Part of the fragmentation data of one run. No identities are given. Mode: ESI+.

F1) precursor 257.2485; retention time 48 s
257.245;100.0, 225.045;9.9, 185.152;3.5, 177.126;7.1, 167.144;9.0,
122.100;4.0, 83.088;12.3

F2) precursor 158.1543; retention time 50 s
158.154;100.0, 141.096;13.4, 129.074;3.5, 128.927;12.3, 124.996;12.7,
106.992;11.2, 102.096;9.2, 85.066;12.3

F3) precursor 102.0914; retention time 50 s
102.526;4.0, 102.193;2.3, 102.127;22.7, 102.093;100.0, 102.009;11.4

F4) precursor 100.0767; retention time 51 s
100.111;22.7, 100.077;100.0, 100.040;16.4, 99.077;9.8

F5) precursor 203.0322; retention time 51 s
203.035;100.0, 185.113;4.9, 184.067;3.4, 183.023;15.3, 181.010;2.9,
163.009;3.3, 148.990;4.2, 143.015;5.3, 128.951;2.9, 127.074;3.3,
99.050;6.5, 86.062;6.9

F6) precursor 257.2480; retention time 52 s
257.244;100.0, 241.130;12.9, 239.231;16.7, 228.122;3.1, 218.862;13.1,
211.144;17.7, 198.108;7.7, 190.934;11.3, 187.171;30.1, 167.134;17.0,
163.149;11.1, 149.964;12.3, 145.118;13.9, 139.116;15.2, 131.160;11.6,
103.079;12.3

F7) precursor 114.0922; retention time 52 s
114.091;100.0, 114.071;27.2, 113.961;8.7, 113.098;20.1

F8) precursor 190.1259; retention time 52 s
190.123;100.0, 181.962;24.0, 171.077;19.2, 167.965;24.7, 166.968;20.5,
160.156;18.8, 144.990;20.2, 143.064;8.9, 129.020;7.2, 113.068;22.6,
97.069;16.4

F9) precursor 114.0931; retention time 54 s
114.279;3.9, 114.211;3.7, 114.094;100.0

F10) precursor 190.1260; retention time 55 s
190.129;100.0, 144.984;19.5, 117.092;15.8, 115.998;16.4, 105.017;15.8,
101.059;17.3, 84.045;20.4

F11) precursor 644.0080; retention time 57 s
644.015;100.0, 605.127;12.2, 601.946;13.1, 549.215;16.3, 504.991;14.9,
479.821;8.1, 388.864;18.6, 376.858;17.2, 151.050;27.6

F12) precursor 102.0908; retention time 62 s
102.121;9.4, 102.092;100.0, 102.023;16.2

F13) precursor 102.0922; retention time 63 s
102.090;100.0, 75.675;13.7

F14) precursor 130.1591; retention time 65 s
130.159;100.0, 84.951;3.7

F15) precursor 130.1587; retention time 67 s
130.161;100.0, 113.062;4.0

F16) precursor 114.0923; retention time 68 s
114.092;100.0, 88.036;27.0

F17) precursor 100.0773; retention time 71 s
100.075;100.0, 100.043;4.3

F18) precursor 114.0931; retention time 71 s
114.093;100.0, 88.040;28.5

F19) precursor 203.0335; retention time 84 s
201.090;17.1, 199.242;25.6, 198.765;12.8, 197.171;20.5, 178.977;100.0,
169.114;43.6, 169.085;30.8, 162.948;32.5, 89.027;56.4

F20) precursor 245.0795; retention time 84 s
245.077;8.8, 228.130;11.7, 204.036;8.8, 203.036;100.0, 115.113;13.3,
95.089;8.3

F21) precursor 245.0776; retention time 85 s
229.126;11.2, 227.170;8.9, 204.045;10.3, 204.024;9.6, 203.242;4.8,
203.033;100.0, 202.179;11.0, 173.003;7.3, 167.104;11.7, 131.140;10.1,
90.948;11.0

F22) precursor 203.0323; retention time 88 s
203.034;100.0, 185.112;20.3, 183.016;15.5, 159.152;12.6, 156.976;12.3,
144.064;18.0, 116.978;10.9

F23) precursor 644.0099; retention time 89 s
644.017;100.0, 554.342;3.0, 546.203;3.0, 520.210;9.8, 412.901;4.0,
252.906;6.7, 191.080;10.7

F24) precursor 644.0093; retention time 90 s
644.011;100.0, 508.077;8.0, 498.804;9.0, 405.026;8.0, 396.956;5.0,
328.912;17.2

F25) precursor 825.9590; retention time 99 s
825.965;100.0, 785.869;15.3, 713.962;20.3, 711.783;12.8, 693.919;13.9,
689.998;14.9, 677.977;15.7, 581.923;15.3, 581.819;11.0, 539.845;7.5,
490.203;8.2, 479.832;12.1, 470.884;22.4, 427.902;14.6, 410.888;13.2,
405.802;16.4, 337.879;10.0, 261.909;12.8, 245.889;11.0, 207.093;19.6,
168.976;8.2, 152.998;13.9

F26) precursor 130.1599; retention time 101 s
130.160;100.0, 88.932;4.2

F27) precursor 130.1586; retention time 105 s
130.160;100.0, 83.047;2.1

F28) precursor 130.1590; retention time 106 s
130.159;100.0, 84.044;6.0

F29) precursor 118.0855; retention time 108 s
118.086;100.0, 90.094;17.7

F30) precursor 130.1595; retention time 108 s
130.158;100.0, 86.093;2.2, 84.956;6.1

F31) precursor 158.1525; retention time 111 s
158.154;100.0, 146.944;9.2, 141.092;13.6, 135.945;9.6, 124.997;7.9,
106.997;6.5, 102.094;10.2, 88.112;8.1

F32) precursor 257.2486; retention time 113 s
241.138;85.2, 240.983;52.5, 239.234;62.3, 221.101;62.3, 197.184;60.7,
139.106;91.8, 132.098;93.4, 111.083;90.2, 89.056;100.0, 86.099;93.4

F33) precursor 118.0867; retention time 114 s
118.087;100.0, 100.076;17.8

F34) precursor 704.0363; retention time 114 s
689.867;6.0, 645.109;17.2, 645.012;13.0, 644.900;7.9, 644.006;100.0,
643.933;14.9, 621.999;17.2, 613.428;14.0, 602.027;17.7, 520.946;13.0,
207.981;21.4

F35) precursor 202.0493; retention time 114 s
202.050;100.0, 184.979;10.6, 178.969;10.6, 161.966;9.3, 161.027;11.4,
158.150;16.4, 149.132;21.5, 125.037;9.0, 89.023;12.2

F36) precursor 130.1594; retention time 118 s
130.159;100.0, 102.966;3.5

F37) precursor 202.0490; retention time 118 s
202.048;100.0, 178.987;8.7, 177.984;17.4, 167.980;14.5, 161.088;14.0,
125.965;10.3, 123.995;18.2, 123.107;14.0, 116.972;16.1, 107.030;14.8

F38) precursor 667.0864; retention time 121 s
624.025;4.0, 624.002;4.3, 623.046;11.2, 622.030;100.0, 621.915;8.9,
621.834;9.2, 613.014;3.5, 560.977;3.5, 540.000;13.5, 455.999;9.9,
426.960;3.6, 393.961;4.0, 386.991;3.2, 334.999;3.8, 311.941;4.2,
287.947;3.7, 271.930;3.8, 261.911;3.3, 243.944;3.8, 223.093;4.2,
212.917;4.2, 172.988;3.7

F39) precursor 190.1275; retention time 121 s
190.127;100.0, 166.979;10.7, 165.005;13.1, 125.985;11.3, 120.918;20.9,
119.080;13.7, 105.029;14.9, 80.947;11.6

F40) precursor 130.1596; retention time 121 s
130.160;100.0, 113.060;8.3

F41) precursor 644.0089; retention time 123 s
644.015;100.0, 609.842;4.6, 604.016;12.0, 602.018;3.8, 585.239;7.4,
581.423;3.4, 546.677;7.6, 526.878;6.2, 456.900;8.8, 442.822;2.4,
375.885;2.6, 360.906;4.6, 358.923;9.4, 350.822;7.4, 337.799;4.0,
329.876;12.8, 294.185;12.8, 194.012;12.2

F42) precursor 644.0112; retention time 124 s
644.015;100.0, 609.213;4.3, 608.995;10.2, 607.764;8.6, 601.641;4.3,
584.133;16.0, 535.211;6.8, 529.039;8.9, 462.797;8.3, 416.747;14.1,
346.023;3.4, 329.127;9.2, 324.960;13.2, 262.859;10.5

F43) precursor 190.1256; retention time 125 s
190.126;100.0, 173.093;4.3, 171.168;16.9, 170.995;12.9, 167.966;19.0,
166.998;15.0, 162.980;10.4, 132.104;12.0

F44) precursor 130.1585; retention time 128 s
130.161;100.0, 90.950;4.5, 88.948;4.4

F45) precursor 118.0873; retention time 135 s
118.085;100.0, 99.047;9.8

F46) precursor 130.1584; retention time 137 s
130.160;100.0, 106.963;4.3

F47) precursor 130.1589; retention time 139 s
130.161;100.0, 102.085;2.9, 88.944;3.7, 86.085;3.6

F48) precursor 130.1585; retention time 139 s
130.157;100.0, 130.118;7.9, 130.089;14.1, 130.050;9.9

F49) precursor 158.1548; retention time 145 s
158.155;100.0, 135.971;18.4, 133.973;6.4, 130.057;2.4, 117.937;10.1,
115.963;8.5, 97.958;11.1

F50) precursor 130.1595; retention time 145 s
130.159;100.0, 113.062;4.9

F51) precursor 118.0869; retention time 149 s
118.284;9.1, 118.084;100.0, 118.053;24.5

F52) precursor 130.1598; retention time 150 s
130.161;100.0, 120.970;4.9

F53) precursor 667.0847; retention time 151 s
631.329;6.3, 624.018;4.3, 623.043;19.6, 622.911;5.3, 622.032;100.0,
577.490;4.6, 569.242;4.9, 540.013;4.9, 425.892;5.0, 415.963;7.9,
395.960;11.4, 394.956;9.4, 393.972;22.7, 391.989;5.2, 376.914;7.2,
309.945;5.3, 290.013;6.3, 288.929;4.8, 288.863;4.9, 247.933;5.2,
233.893;7.9, 232.909;6.5

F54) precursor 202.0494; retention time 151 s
202.049;100.0, 184.095;15.4, 173.008;14.5, 161.989;10.2, 158.953;4.5,
155.101;14.5, 141.055;9.9

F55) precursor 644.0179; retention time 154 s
644.020;100.0, 561.107;14.7, 510.016;10.6, 454.687;20.5, 440.760;12.8,
433.949;19.2, 418.838;3.8, 372.686;9.0, 335.916;9.6, 317.108;10.9,
305.161;11.2, 296.177;9.3, 282.115;11.9, 231.104;12.5

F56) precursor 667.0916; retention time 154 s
623.041;26.8, 622.033;100.0, 621.904;23.5, 540.010;10.5, 539.972;6.1,
477.966;17.2, 475.989;9.2, 471.121;13.3, 458.010;7.4, 455.986;11.1,
449.971;4.3, 412.001;9.4, 411.974;9.8, 393.992;7.0, 359.247;7.2,
351.967;6.8, 334.944;8.9, 316.957;9.1, 306.083;10.7, 268.913;7.0,
267.944;6.5, 229.947;5.7

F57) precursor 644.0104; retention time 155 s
644.018;100.0, 640.323;7.0, 605.263;6.8, 605.057;4.6, 551.733;5.7,
499.973;7.3, 421.016;4.7, 416.898;4.2, 415.912;10.6, 413.033;9.4,
376.959;5.7, 248.805;4.6, 247.924;2.9, 243.926;8.9, 180.011;3.3

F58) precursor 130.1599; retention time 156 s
130.161;100.0, 127.973;3.4, 111.118;4.5

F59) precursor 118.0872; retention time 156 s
118.113;9.1, 118.086;100.0, 118.058;11.6, 118.039;12.5

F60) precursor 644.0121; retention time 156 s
601.967;36.8, 559.244;33.3, 551.831;47.4, 542.001;45.6, 491.993;87.8,
394.236;71.9, 353.863;61.4, 333.980;26.3, 317.949;100.0

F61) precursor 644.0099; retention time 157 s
644.010;100.0, 609.106;13.3, 606.364;9.1, 562.831;20.1, 551.450;16.2,
386.845;14.2, 322.855;9.1, 247.074;18.1, 225.128;16.8

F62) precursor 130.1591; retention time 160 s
130.157;100.0, 102.085;10.2, 75.005;9.8

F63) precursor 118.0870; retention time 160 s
118.088;100.0, 100.078;22.7

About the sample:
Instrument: maXis
Run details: run type: blank
Title: Staphylococcus healthy skin isolates
